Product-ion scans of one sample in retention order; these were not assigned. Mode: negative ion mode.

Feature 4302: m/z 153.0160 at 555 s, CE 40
peak_mz	abundance %
80.522	5
83.681	6
94.495	6
105.813	5
114.164	6
128.158	6
133.010	100
153.017	20

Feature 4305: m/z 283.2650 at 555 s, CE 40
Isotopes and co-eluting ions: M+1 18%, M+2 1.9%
peak_mz	abundance %
70.815	1
283.265	100

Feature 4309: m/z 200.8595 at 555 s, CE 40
peak_mz	abundance %
59.014	7
99.926	100
100.926	4
200.860	65

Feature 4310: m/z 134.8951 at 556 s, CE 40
peak_mz	abundance %
99.926	5
99.979	1
117.919	1
134.895	100

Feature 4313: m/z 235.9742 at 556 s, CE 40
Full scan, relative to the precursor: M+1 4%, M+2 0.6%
peak_mz	abundance %
59.014	100
191.985	8
208.951	3
235.974	5

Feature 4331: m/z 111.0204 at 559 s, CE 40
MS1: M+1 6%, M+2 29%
peak_mz	abundance %
51.652	35
86.769	43
111.021	100

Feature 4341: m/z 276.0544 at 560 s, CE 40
peak_mz	abundance %
89.035	52
130.017	70
131.014	98
144.034	71
258.047	60
276.056	100

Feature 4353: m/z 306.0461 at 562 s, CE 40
peak_mz	abundance %
131.015	63
174.024	62
175.021	74
288.035	100
302.281	59

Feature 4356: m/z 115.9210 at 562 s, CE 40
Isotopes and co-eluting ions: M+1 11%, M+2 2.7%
peak_mz	abundance %
99.926	40
100.926	1
115.921	100

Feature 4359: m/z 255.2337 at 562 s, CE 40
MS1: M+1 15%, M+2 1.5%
peak_mz	abundance %
255.168	1
255.234	100
255.283	1
255.319	1

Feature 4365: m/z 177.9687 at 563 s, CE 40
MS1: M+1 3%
peak_mz	abundance %
59.014	100
90.924	4
91.932	2
151.953	3

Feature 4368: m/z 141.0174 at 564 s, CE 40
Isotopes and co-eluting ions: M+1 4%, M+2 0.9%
peak_mz	abundance %
59.014	100
61.261	9
66.826	10
99.926	10
114.172	11
120.744	10
121.770	11

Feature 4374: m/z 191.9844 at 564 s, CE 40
peak_mz	abundance %
59.014	100
101.141	2
107.926	5

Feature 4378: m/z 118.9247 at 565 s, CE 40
peak_mz	abundance %
68.066	1
99.926	2
101.924	6
118.925	100

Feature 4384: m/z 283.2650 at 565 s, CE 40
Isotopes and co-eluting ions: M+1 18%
peak_mz	abundance %
283.190	1
283.205	1
283.265	100
283.361	1

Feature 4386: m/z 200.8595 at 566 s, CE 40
peak_mz	abundance %
59.014	7
99.926	100
100.926	4
200.860	71

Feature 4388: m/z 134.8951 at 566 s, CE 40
peak_mz	abundance %
99.926	6
134.895	100

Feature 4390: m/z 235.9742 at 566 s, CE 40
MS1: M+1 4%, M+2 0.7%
peak_mz	abundance %
59.014	100
191.984	8
208.951	3
235.974	5

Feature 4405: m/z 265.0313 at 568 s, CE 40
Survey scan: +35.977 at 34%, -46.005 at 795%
peak_mz	abundance %
81.034	21
131.015	22
133.009	100
142.925	99
261.277	19
265.032	23

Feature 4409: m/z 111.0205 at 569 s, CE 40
peak_mz	abundance %
50.033	30
101.132	32
111.020	100

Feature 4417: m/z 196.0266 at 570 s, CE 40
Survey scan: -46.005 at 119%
peak_mz	abundance %
55.742	82
71.483	95
83.971	77
122.298	88
132.014	100

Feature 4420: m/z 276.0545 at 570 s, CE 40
peak_mz	abundance %
130.018	87
131.014	100
142.925	79
145.029	57
276.051	71

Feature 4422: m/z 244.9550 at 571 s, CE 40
peak_mz	abundance %
60.009	4
142.925	100
143.924	7
226.855	8
244.955	51

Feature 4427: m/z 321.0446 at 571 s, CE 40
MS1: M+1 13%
peak_mz	abundance %
119.050	53
121.029	63
228.972	29
321.044	100

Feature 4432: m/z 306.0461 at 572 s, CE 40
peak_mz	abundance %
80.965	63
103.125	53
174.025	100
175.020	65
288.036	83

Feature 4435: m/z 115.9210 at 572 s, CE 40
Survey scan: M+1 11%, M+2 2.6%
peak_mz	abundance %
99.926	40
100.926	1
115.921	100

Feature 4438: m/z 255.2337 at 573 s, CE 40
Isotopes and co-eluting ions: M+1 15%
peak_mz	abundance %
255.171	1
255.234	100
255.303	1
255.312	1

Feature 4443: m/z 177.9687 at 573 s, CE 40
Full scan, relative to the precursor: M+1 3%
peak_mz	abundance %
59.014	100
90.924	2
91.932	2
151.952	3
177.968	2

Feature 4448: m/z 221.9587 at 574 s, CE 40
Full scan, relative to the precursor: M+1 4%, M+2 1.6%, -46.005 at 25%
peak_mz	abundance %
59.014	100
86.949	18
177.969	65

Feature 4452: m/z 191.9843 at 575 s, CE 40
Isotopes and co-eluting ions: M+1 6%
peak_mz	abundance %
51.341	3
59.014	100
64.428	2
70.632	2
80.185	2
81.592	2
96.194	2
97.189	3
107.926	7

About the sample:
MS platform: Thermo Q Exactive HF hybrid Orbitrap
Run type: pooled QC
This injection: chromatography: Reversed phase; Thermo Hypersil GOLD aQ (100 x 2.1mm,1.9um); material: Brain cortex
Project: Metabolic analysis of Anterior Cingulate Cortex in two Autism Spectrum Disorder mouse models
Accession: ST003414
